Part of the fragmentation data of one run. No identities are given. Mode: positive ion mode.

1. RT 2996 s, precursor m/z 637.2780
m/e, norm. int.
223.1833, 12
255.0416, 12
313.1160, 14
373.0023, 10
386.0460, 14
393.1458, 16
449.2415, 116
450.2572, 60
468.5274, 16
525.2380, 51
526.2571, 14
581.2708, 999
582.1749, 44

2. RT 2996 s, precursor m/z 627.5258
m/e, norm. int.
91.0531, 265
93.0686, 473
95.0843, 700
97.0998, 306
105.0684, 260
107.0840, 341
109.0997, 470
119.0839, 293
121.0995, 538
133.0991, 270
135.1147, 337
339.2843, 625
341.3001, 999
627.5240, 889

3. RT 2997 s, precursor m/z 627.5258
m/e, norm. int.
189.0537, 41
211.1903, 37
269.2971, 66
271.2112, 35
287.2053, 36
325.3141, 25
339.2469, 525
341.2639, 999
343.3212, 41
345.3284, 61
363.3824, 36
434.3130, 26
571.4728, 41
609.6360, 61

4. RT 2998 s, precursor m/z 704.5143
m/e, norm. int.
184.0674, 999
185.0907, 373
337.1414, 59
444.3324, 88
514.3630, 37
534.4013, 138
553.4040, 50
624.6852, 45
687.6414, 287
689.4631, 142
696.6281, 42

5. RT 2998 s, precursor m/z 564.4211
m/e, norm. int.
97.0998, 15
102.9834, 308
111.1148, 12
120.9936, 999
133.0842, 12
193.0133, 83
219.1706, 27

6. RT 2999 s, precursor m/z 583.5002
m/e, norm. int.
93.0686, 259
95.0842, 379
97.0634, 210
97.0998, 150
107.0840, 165
109.0997, 216
119.0838, 143
121.0993, 328
133.0989, 146
135.1146, 245
219.1709, 293
279.2639, 999
285.2175, 148
583.4980, 519

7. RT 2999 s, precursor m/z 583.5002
m/e, norm. int.
201.0701, 136
203.1541, 119
219.1707, 224
239.1861, 140
269.1834, 197
277.1904, 178
279.2157, 999
285.2307, 116
287.3400, 160
491.5156, 792
509.5410, 327
527.3329, 193
565.5198, 880
583.4925, 966

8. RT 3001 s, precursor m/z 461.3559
m/e, norm. int.
99.0963, 185
113.1441, 31
141.0956, 451
149.0682, 74
154.1215, 33
155.0997, 332
259.2143, 16
289.1239, 842
303.0691, 999
307.1580, 170
321.2464, 214
337.2940, 20
443.4227, 128
444.3410, 45

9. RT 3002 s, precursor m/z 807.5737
m/e, norm. int.
105.1408, 18
124.9983, 27
152.0046, 23
184.0703, 999
185.0737, 140
186.0747, 33
222.0102, 67
224.0164, 22
370.1675, 55
371.1740, 41
417.3304, 17
588.3182, 31
589.3292, 29
637.0845, 17

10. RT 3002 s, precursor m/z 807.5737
m/e, norm. int.
184.0631, 476
185.2219, 122
370.1907, 275
371.1781, 304
488.1465, 77
521.2806, 90
588.4039, 514
589.4684, 999
706.6034, 136
748.6488, 342
749.8341, 209
762.9266, 144
772.9426, 144
789.6813, 146

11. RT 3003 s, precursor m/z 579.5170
m/e, norm. int.
95.0842, 999
96.0875, 320
97.0998, 437
98.1031, 127
109.0996, 689
110.1030, 270
111.1152, 155
121.0993, 275
123.1150, 298
124.1183, 140
135.1147, 218
265.2484, 166
266.2517, 207
579.5162, 797

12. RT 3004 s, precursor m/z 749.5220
m/e, norm. int.
184.0653, 359
313.1835, 187
468.2614, 133
494.5009, 147
512.3683, 142
577.5586, 999
602.5558, 111
651.6985, 249
676.4943, 151
691.4664, 219
693.4819, 179
694.4763, 178
731.5786, 458
732.6136, 111

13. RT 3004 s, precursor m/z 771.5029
m/e, norm. int.
95.0843, 13
109.0997, 12
176.9897, 31
184.0705, 115
185.0742, 16
194.9998, 999
239.2332, 11
265.2486, 16
515.2664, 13
577.5102, 207
599.4914, 57
617.5010, 11
771.5022, 31

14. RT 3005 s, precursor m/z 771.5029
m/e, norm. int.
177.0161, 32
184.0862, 35
194.9169, 923
515.3752, 27
533.3906, 26
552.5049, 23
556.6782, 23
577.4843, 766
578.1619, 48
599.5924, 999
617.5702, 52
712.4094, 35
754.1488, 28
771.5052, 304

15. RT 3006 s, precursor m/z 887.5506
m/e, norm. int.
184.0704, 387
185.0733, 67
269.2229, 70
283.0146, 999
284.0186, 304
285.0182, 219
287.2342, 89
341.3001, 245
343.2587, 108
577.4852, 52
603.5217, 45
604.5298, 60
605.5313, 189
627.5237, 76

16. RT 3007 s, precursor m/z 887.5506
m/e, norm. int.
282.9936, 178
284.0267, 61
285.0617, 36
341.3343, 65
343.3037, 51
583.4477, 19
603.5158, 38
604.7185, 27
605.6312, 86
625.5826, 35
626.6288, 43
627.5653, 999
645.5979, 25
869.6694, 83

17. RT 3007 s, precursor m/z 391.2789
m/e, norm. int.
135.1118, 290
149.0014, 999
166.9874, 545
195.1827, 725
253.1589, 247
261.0268, 283
279.1873, 941
294.3275, 869
327.2665, 551
331.3290, 281
333.2728, 431
343.3125, 381
347.2097, 904

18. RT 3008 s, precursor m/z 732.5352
m/e, norm. int.
184.0065, 999
185.0809, 182
186.0664, 62
340.3236, 28
469.3454, 66
482.4413, 35
513.1718, 27
630.5986, 49
635.5580, 25
691.1868, 72
713.9906, 22
714.6842, 46
716.6378, 62
720.5858, 37

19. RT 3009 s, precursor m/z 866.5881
m/e, norm. int.
184.1205, 127
258.1188, 727
451.0099, 92
575.6219, 98
609.6071, 999
610.4493, 100
648.5240, 127
667.4926, 111
681.7115, 109
765.6704, 448
779.4900, 137
808.6913, 172
822.7030, 181
848.8033, 359

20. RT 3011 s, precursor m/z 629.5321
m/e, norm. int.
91.0529, 349
93.0685, 229
95.0842, 814
97.0997, 292
105.0683, 297
109.0995, 496
119.0838, 416
121.0992, 270
123.1150, 262
133.0990, 249
341.3000, 513
342.3032, 999
343.3060, 578
629.5322, 982

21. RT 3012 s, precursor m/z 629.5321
m/e, norm. int.
203.1727, 43
204.1490, 22
269.2650, 47
270.2092, 49
271.2604, 31
340.2647, 25
341.2699, 429
342.3229, 999
343.2873, 572
344.2573, 24
345.2555, 16
347.3278, 39
396.3567, 25
397.3317, 16

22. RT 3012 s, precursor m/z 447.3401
m/e, norm. int.
83.0786, 18
141.1129, 671
149.0580, 32
287.9055, 20
289.0981, 999
295.2459, 12
307.1373, 245
319.3849, 11
321.0492, 18
341.1805, 12
367.2780, 15
405.2819, 11
429.3148, 134
430.4629, 31

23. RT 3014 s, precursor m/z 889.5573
m/e, norm. int.
288.1978, 28
341.4097, 35
342.2863, 36
343.3152, 107
344.3021, 37
585.9204, 30
605.3200, 23
627.6709, 280
628.6353, 323
629.5930, 999
630.3480, 28
717.3439, 22
871.6907, 95
872.3486, 37

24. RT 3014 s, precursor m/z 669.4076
m/e, norm. int.
125.9179, 69
208.1231, 70
250.2489, 341
251.2516, 293
264.2630, 104
265.2674, 137
283.2595, 83
387.3943, 69
499.2319, 999
507.4126, 73
555.2928, 549
556.2693, 84
611.3533, 87
625.7518, 75

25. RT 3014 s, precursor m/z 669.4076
m/e, norm. int.
251.2919, 119
264.3163, 282
395.7368, 103
455.5146, 106
488.5775, 548
489.5568, 579
506.5708, 146
507.5103, 186
609.3560, 126
611.4170, 999
624.8653, 212
650.6083, 313
651.6012, 551
652.6772, 250

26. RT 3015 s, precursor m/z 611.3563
m/e, norm. int.
443.1705, 126
499.2319, 999
555.2931, 228
611.3554, 18

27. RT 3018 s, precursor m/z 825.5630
m/e, norm. int.
513.3655, 174
588.4848, 73
603.4777, 124
623.5292, 161
693.8032, 251
743.5544, 212
769.7878, 153
794.2059, 58
806.4255, 51
807.6626, 318
825.5541, 999

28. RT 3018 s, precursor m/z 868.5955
m/e, norm. int.
269.2228, 393
397.3958, 242
424.4843, 126
603.6425, 238
609.4156, 170
610.6688, 208
675.2604, 237
684.9200, 115
754.6820, 250
785.2333, 232
809.5936, 128
825.2156, 110
832.6107, 162
850.6541, 999

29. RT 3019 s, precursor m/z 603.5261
m/e, norm. int.
93.0685, 96
95.0842, 590
97.0998, 216
107.0840, 92
109.0996, 399
111.1152, 107
121.0993, 197
123.1150, 245
135.1147, 171
137.1303, 108
149.1299, 90
263.2328, 102
265.2484, 110
603.5245, 999

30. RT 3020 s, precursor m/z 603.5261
m/e, norm. int.
135.0712, 27
163.1407, 25
175.1590, 21
245.2294, 26
247.2307, 28
263.2603, 155
265.2729, 112
267.3181, 49
313.2896, 26
319.2201, 159
321.3588, 32
347.3807, 26
529.6248, 61
603.5304, 999

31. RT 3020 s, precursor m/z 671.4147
m/e, norm. int.
193.0946, 116
250.9453, 180
309.2621, 131
485.2693, 170
489.4966, 251
490.5667, 377
553.3785, 138
611.4492, 132
612.3730, 511
613.5219, 999
635.3945, 147
652.5177, 143
653.3985, 343
654.4085, 195

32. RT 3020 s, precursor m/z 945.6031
m/e, norm. int.
319.1117, 999
345.2219, 148
363.1277, 340
627.5314, 735
633.3369, 199
641.3754, 512
661.6636, 238
703.5750, 327
847.9075, 244
885.8473, 139
887.6492, 144
898.9010, 146
926.8527, 360
927.6488, 878

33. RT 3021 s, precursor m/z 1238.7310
m/e, norm. int.
537.7954, 80
785.6166, 96
859.8496, 129
986.8353, 55
1047.3942, 90
1193.5076, 108
1194.9442, 616
1220.9276, 999
1238.7229, 566

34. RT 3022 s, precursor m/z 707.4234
m/e, norm. int.
97.0746, 296
184.0703, 999
185.0739, 214
186.0747, 86

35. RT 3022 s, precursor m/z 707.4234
m/e, norm. int.
184.0340, 999
185.0186, 163
186.0783, 115
313.2768, 16
402.1801, 19
451.3874, 23
556.4279, 19
566.7550, 15
590.1707, 31
649.5690, 31
651.5317, 24
688.8984, 40
689.6245, 91
690.6913, 34

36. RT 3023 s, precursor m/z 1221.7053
m/e, norm. int.
499.2198, 353
555.5435, 101
611.3552, 999
614.9082, 309
667.7596, 95
818.5410, 285
891.5624, 651
1187.6189, 302

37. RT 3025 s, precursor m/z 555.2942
m/e, norm. int.
293.0684, 14
311.0789, 25
349.1302, 14
367.1407, 90
387.1093, 416
443.1705, 999
499.2323, 892

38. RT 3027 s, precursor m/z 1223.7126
m/e, norm. int.
444.2553, 41
450.4611, 57
499.3060, 248
500.4004, 401
501.4317, 129
534.5669, 87
555.3880, 238
556.3500, 361
557.3928, 109
611.5435, 456
612.5112, 999
613.5159, 436
1020.7760, 156
1109.5085, 56

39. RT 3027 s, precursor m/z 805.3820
m/e, norm. int.
116.9662, 198
124.9981, 27
168.8011, 12
184.0702, 999
185.0738, 150
195.0328, 605
254.3067, 15
289.3162, 14
311.8572, 12
390.7414, 17
458.2483, 12
483.1858, 15
560.7116, 13
611.4426, 13

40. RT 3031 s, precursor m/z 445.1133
m/e, norm. int.
149.0425, 373
167.0529, 83
223.0605, 49
225.0394, 115
311.0782, 41
312.0815, 91
324.9814, 93
341.0128, 469
342.9937, 35
359.0229, 703
368.1448, 36
387.1087, 148
388.1122, 999
389.1149, 566

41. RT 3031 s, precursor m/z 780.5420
m/e, norm. int.
184.0221, 999
185.0526, 26
233.0829, 23
455.3797, 59
505.8593, 24
524.4857, 79
526.4798, 29
552.1515, 26
567.5435, 100
611.5880, 88
664.4595, 52
701.6838, 54
702.8145, 39
762.2690, 34

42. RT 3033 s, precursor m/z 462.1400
m/e, norm. int.
121.8555, 39
149.0427, 210
167.0543, 48
168.0542, 41
183.8579, 40
223.0570, 41
238.8264, 41
241.8483, 46
298.7985, 46
341.0097, 313
342.0132, 728
359.0233, 342
360.0233, 999
430.0824, 314

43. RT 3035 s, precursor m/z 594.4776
m/e, norm. int.
237.1161, 128
247.1091, 598
265.1299, 137
307.7812, 107
353.1990, 170
468.1933, 230
512.2329, 241
518.8435, 147
534.5251, 293
549.3677, 492
552.1486, 180
575.4885, 725
576.6252, 999
585.1417, 152

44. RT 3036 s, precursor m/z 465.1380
m/e, norm. int.
296.1394, 13
311.1410, 14
362.2368, 22
377.2466, 19
405.3004, 55
422.3409, 12
438.1970, 13
447.9960, 999

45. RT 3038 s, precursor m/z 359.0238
m/e, norm. int.
201.1628, 584
205.9735, 348
240.0831, 214
267.1416, 579
277.1604, 233
298.3139, 369
300.1758, 728
303.3400, 999
314.1611, 339

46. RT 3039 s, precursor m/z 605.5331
m/e, norm. int.
93.0686, 127
95.0842, 734
96.0875, 275
97.0998, 310
107.0840, 115
109.0996, 480
110.1029, 151
111.1152, 132
121.0993, 232
123.1151, 235
124.1183, 106
135.1147, 204
137.1302, 103
605.5319, 999

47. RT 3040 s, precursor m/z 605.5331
m/e, norm. int.
135.1075, 197
247.2327, 185
249.2546, 181
263.2820, 246
264.2360, 505
265.1988, 999
266.2628, 462
267.2128, 357
268.2759, 237
319.2730, 243
320.3331, 765
321.2862, 569
342.3648, 264
531.6832, 406

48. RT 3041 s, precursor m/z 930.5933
m/e, norm. int.
154.0688, 62
155.1235, 68
184.0716, 105
208.9055, 67
236.0829, 70
286.9856, 999
324.9718, 78
326.9734, 200
340.9991, 133
341.9961, 127
619.5008, 59
775.7925, 66
818.9831, 63
906.1348, 74

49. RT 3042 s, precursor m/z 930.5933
m/e, norm. int.
287.0245, 999
580.5357, 131
590.4428, 97
591.4764, 162
647.2372, 231
667.6600, 126
758.6140, 118
830.5740, 158
831.7191, 126
870.5565, 137
872.6089, 525
894.8306, 106
911.9912, 183
912.8340, 386

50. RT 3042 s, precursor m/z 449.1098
m/e, norm. int.
149.0424, 381
150.0421, 81
151.0390, 415
167.0534, 66
169.0490, 88
227.0362, 118
328.9748, 107
342.0087, 77
343.0102, 383
344.0099, 205
345.0084, 664
361.0212, 452
362.0207, 323
363.0182, 999

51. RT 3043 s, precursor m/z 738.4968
m/e, norm. int.
91.0530, 99
93.0686, 84
95.0842, 182
105.0684, 93
119.0838, 150
121.0994, 164
133.0991, 111
135.1148, 133
184.0703, 930
203.1761, 181
237.2176, 136
311.2534, 999
330.2743, 99
597.4780, 857

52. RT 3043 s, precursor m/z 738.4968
m/e, norm. int.
184.0275, 398
465.3670, 103
483.5854, 178
484.3659, 91
502.4564, 102
527.2703, 101
555.3646, 112
597.4607, 999
598.5204, 808
603.7697, 152
639.6386, 163
640.5306, 188
641.6794, 992
681.7383, 140

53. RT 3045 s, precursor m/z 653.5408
m/e, norm. int.
91.0530, 663
93.0686, 529
95.0843, 999
97.0999, 359
105.0684, 517
107.0840, 283
109.0997, 637
117.0683, 442
119.0838, 578
121.0994, 270
131.0836, 631
133.0992, 340
145.0990, 383
653.5397, 819

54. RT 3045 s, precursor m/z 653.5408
m/e, norm. int.
145.0385, 97
157.2007, 100
159.0183, 91
171.2238, 200
185.1882, 98
201.2018, 71
213.2257, 76
255.2916, 86
267.3339, 249
285.2520, 63
341.3663, 287
367.4047, 999
369.3621, 219
579.6432, 113

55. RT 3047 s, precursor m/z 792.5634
m/e, norm. int.
184.0993, 999
255.1623, 112
457.1795, 210
482.5168, 146
536.3827, 259
537.7865, 152
609.5101, 523
647.5878, 258
733.5685, 398
734.4725, 164
749.6248, 215
750.4178, 157
764.7228, 182
774.7271, 835

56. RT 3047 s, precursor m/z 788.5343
m/e, norm. int.
184.0650, 999
464.5270, 56
505.5456, 45
524.4435, 88
600.7292, 34
603.6362, 150
614.6318, 38
647.7314, 156
664.1288, 33
690.5500, 137
691.2158, 34
732.4142, 37
745.7106, 141
770.6705, 386

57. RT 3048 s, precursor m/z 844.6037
m/e, norm. int.
97.0271, 12
127.0371, 13
184.0704, 15
252.2650, 128
256.2599, 28
264.2646, 999
282.2748, 129
490.4902, 31
502.4905, 52
504.5060, 67
520.5005, 105
844.6016, 19

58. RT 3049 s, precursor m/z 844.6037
m/e, norm. int.
252.2502, 16
256.2154, 27
264.2336, 697
264.9955, 11
282.3195, 22
490.5427, 51
502.5006, 853
504.5398, 167
520.5258, 999
521.3810, 11
664.6434, 14
682.5750, 89

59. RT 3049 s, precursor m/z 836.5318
m/e, norm. int.
91.0528, 39
95.0844, 55
109.0993, 42
119.0836, 47
131.0838, 47
184.0702, 999
185.0760, 38
324.9691, 55
326.9665, 47
341.0001, 42
341.3000, 134
354.2932, 42
385.2724, 39
651.5239, 373

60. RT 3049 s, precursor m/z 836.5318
m/e, norm. int.
183.9060, 281
579.6151, 287
595.3055, 157
618.1376, 343
651.5315, 263
653.6489, 169
664.7158, 132
677.6750, 200
738.6031, 328
777.5807, 471
778.4563, 122
806.5643, 187
818.5444, 999
823.0121, 242

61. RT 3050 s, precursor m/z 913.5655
m/e, norm. int.
95.0837, 73
184.0701, 999
185.0742, 93
283.0148, 928
284.0181, 294
285.0179, 199
295.2383, 124
313.2483, 322
324.9709, 111
340.9987, 144
341.3011, 363
369.2729, 656
631.5486, 117
653.5381, 449

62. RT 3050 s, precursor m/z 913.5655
m/e, norm. int.
283.0706, 90
284.0918, 26
341.2671, 43
369.2660, 224
629.5383, 43
630.5989, 86
631.6207, 27
651.6418, 46
653.5342, 999
762.6796, 29
825.6586, 26
894.9092, 31
895.5547, 32
896.4731, 33

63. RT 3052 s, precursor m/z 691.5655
m/e, norm. int.
184.0688, 999
249.9466, 44
338.1774, 17
365.1684, 29
394.2400, 17
504.2694, 59
579.0880, 17
582.4664, 15
596.3042, 32
608.5934, 51
646.8188, 34
659.4414, 26
673.8375, 106
674.8091, 214

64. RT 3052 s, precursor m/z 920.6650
m/e, norm. int.
252.2647, 80
256.2594, 25
264.2644, 999
282.2746, 137
490.4906, 41
502.4901, 98
504.5067, 16
520.5002, 339
844.6083, 18

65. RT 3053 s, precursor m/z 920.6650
m/e, norm. int.
520.5193, 447
538.5319, 184
682.6713, 40
700.5469, 30
844.6960, 999
845.8552, 15
862.6118, 564

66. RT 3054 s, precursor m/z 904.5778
m/e, norm. int.
520.2917, 367
603.3633, 333
612.5840, 191
618.7794, 201
644.6377, 999
671.5870, 207
716.6110, 227
776.4980, 233
810.2122, 275
846.5299, 258
866.6641, 424
886.7112, 654
887.6995, 545
888.3507, 566

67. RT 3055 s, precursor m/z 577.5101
m/e, norm. int.
95.0843, 469
97.0998, 218
107.0839, 56
109.0996, 317
111.1152, 106
121.0993, 208
123.1150, 187
135.1147, 185
137.1304, 95
149.1300, 85
237.2173, 60
239.2329, 90
265.2483, 138
577.5099, 999

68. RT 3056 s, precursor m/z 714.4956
m/e, norm. int.
95.0843, 215
97.0999, 75
107.0840, 66
109.0997, 119
121.0995, 140
123.1151, 99
135.1148, 123
137.1305, 60
149.1303, 63
184.0704, 999
237.2177, 90
263.2329, 68
306.2744, 65
573.4791, 393

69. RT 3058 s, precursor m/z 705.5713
m/e, norm. int.
104.1055, 13
124.9979, 25
184.0703, 999
185.0739, 267
186.0746, 113

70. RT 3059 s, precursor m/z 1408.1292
m/e, norm. int.
367.1587, 14
685.6002, 22
686.6072, 23
703.6713, 796
704.6321, 999
705.6562, 263
717.6760, 35
718.6122, 59
719.6978, 12
886.6919, 439
887.7166, 753
888.6974, 261

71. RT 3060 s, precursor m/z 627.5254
m/e, norm. int.
91.0529, 355
93.0686, 268
95.0842, 553
97.0998, 224
105.0683, 296
107.0839, 152
109.0995, 368
119.0838, 367
121.0993, 197
131.0836, 148
133.0992, 261
203.1761, 216
341.3000, 999
627.5222, 265

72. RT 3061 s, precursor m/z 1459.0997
m/e, norm. int.
666.6299, 11
703.6932, 469
717.6439, 24
754.6823, 20
755.4792, 41
756.5657, 558
757.1840, 35
757.7903, 19
770.6261, 49
859.6359, 20
886.6550, 20
937.7190, 26
939.5658, 999
1406.5647, 13

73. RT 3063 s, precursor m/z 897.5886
m/e, norm. int.
283.0561, 154
443.2907, 60
546.5069, 77
615.5389, 151
637.5813, 999
638.6313, 107
703.7152, 59
712.7102, 92
799.4927, 62
805.7842, 87
839.9312, 63
854.8363, 100
867.6167, 70
880.0541, 181

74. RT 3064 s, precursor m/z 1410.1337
m/e, norm. int.
98.9828, 40
104.1054, 16
124.9979, 102
184.0703, 999
185.0739, 218
186.0746, 115
187.0780, 15
1297.5735, 16
1299.0555, 10

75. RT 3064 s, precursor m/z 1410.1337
m/e, norm. int.
687.5570, 46
703.6215, 337
704.5922, 854
705.6049, 999
706.5862, 732
707.6199, 220
718.6193, 36
719.6001, 44
720.7615, 48
886.7841, 102
887.6937, 333
888.6906, 851
889.6602, 696
890.6456, 368

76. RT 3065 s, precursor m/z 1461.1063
m/e, norm. int.
703.6647, 410
704.6028, 468
705.7131, 91
717.7736, 46
718.7056, 44
756.6006, 608
757.5755, 798
758.6706, 221
770.6063, 97
771.6893, 54
939.0364, 29
939.6864, 651
940.6802, 999
941.7209, 302

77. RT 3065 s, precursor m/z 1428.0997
m/e, norm. int.
146.9794, 70
198.0858, 25
502.4885, 13
520.4995, 20
542.4819, 862
666.4722, 999
725.5444, 311
1298.0421, 11

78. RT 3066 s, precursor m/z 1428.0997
m/e, norm. int.
542.4976, 154
666.4968, 336
717.6224, 23
725.5756, 999
726.3823, 26
908.6473, 15

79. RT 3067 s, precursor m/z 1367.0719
m/e, norm. int.
664.5607, 999
665.5680, 727
678.5312, 69
679.6427, 52
686.6479, 23
703.5977, 510
704.5828, 416
717.6112, 59
718.6296, 49
847.6106, 615
848.6191, 670
886.7915, 40
887.7428, 42
1309.1332, 37

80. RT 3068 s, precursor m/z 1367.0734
m/e, norm. int.
664.5492, 999
678.5743, 92
685.7220, 15
703.5875, 581
704.6445, 16
717.6986, 61
767.7723, 20
788.5981, 22
846.3717, 29
847.5992, 849
848.5591, 13
886.6072, 56
1308.0830, 16

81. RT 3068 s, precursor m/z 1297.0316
m/e, norm. int.
98.9825, 13
104.1055, 303
124.9980, 42
184.0704, 999
594.4759, 284

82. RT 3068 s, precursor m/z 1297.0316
m/e, norm. int.
576.7125, 13
593.4678, 18
594.6254, 999
608.6039, 29
685.6975, 32
703.6031, 646
777.5853, 307
806.6531, 239
922.7163, 17
1077.9875, 21

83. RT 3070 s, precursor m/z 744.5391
m/e, norm. int.
184.0534, 999
341.3717, 55
465.2675, 92
477.9411, 67
604.5700, 66
620.7538, 102
684.5995, 737
685.5836, 182
686.4059, 96
687.6541, 64
697.9836, 159
715.5419, 86
725.8483, 196
726.4781, 184

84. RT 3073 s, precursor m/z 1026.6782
m/e, norm. int.
160.0215, 39
184.0714, 48
209.1714, 41
256.2586, 75
266.2782, 68
284.2894, 212
302.3014, 86
386.8552, 44
457.1474, 42
504.5018, 98
522.5151, 999
535.7491, 41
540.5247, 112
719.0309, 39

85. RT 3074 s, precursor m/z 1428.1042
m/e, norm. int.
146.9795, 160
184.0700, 64
198.0860, 53
542.4819, 679
543.4852, 863
544.4888, 341
666.4730, 654
667.4766, 999
668.4792, 434
725.5443, 180
726.5480, 255
727.5527, 154
1262.8536, 36
1298.4802, 68

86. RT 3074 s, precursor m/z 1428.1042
m/e, norm. int.
542.5353, 130
543.4952, 136
544.6248, 54
666.5522, 239
667.5096, 334
668.5493, 119
718.7570, 19
719.6497, 19
725.5640, 599
726.6060, 999
727.5951, 417
728.2255, 13
909.7843, 12

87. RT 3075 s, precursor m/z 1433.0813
m/e, norm. int.
685.7480, 16
703.6174, 576
717.7087, 30
726.6405, 29
727.6498, 37
728.6973, 23
729.6312, 48
730.5807, 724
744.5676, 104
833.7457, 21
886.6361, 22
913.6044, 999
914.3439, 48
1081.5500, 32

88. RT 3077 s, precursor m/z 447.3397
m/e, norm. int.
109.9988, 40
149.0210, 999
149.0424, 142
151.0402, 72
184.0717, 68
206.7592, 44
210.1904, 46
343.0104, 305
361.0198, 489

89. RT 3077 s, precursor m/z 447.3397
m/e, norm. int.
184.0957, 999
388.4360, 94
391.2432, 124
418.8817, 44

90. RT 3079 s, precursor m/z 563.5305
m/e, norm. int.
95.0842, 679
97.0998, 999
109.0997, 589
111.1153, 570
113.1310, 174
121.0996, 319
123.1150, 213
135.1148, 502
137.1295, 129
149.1299, 300
247.2383, 285
265.2480, 587
323.2880, 419
563.5328, 899

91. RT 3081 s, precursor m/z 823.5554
m/e, norm. int.
184.1062, 537
524.2569, 163
525.2648, 156
563.7794, 418
595.3049, 168
675.8713, 195
760.6245, 227
763.6868, 311
764.6251, 999
765.6633, 138
766.3347, 131
791.5321, 187
805.4276, 361
806.7378, 140

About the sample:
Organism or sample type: Homo sapiens
MS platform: LTQ Orbitrap Velos
Strain: Calu-3
Treatment: pandemic H1N1 influenza virus (Cal04)
Method: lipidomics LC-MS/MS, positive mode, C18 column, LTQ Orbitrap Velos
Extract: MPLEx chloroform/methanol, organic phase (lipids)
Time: 48 h
Material: cultured lung cells, lipid extract
Title: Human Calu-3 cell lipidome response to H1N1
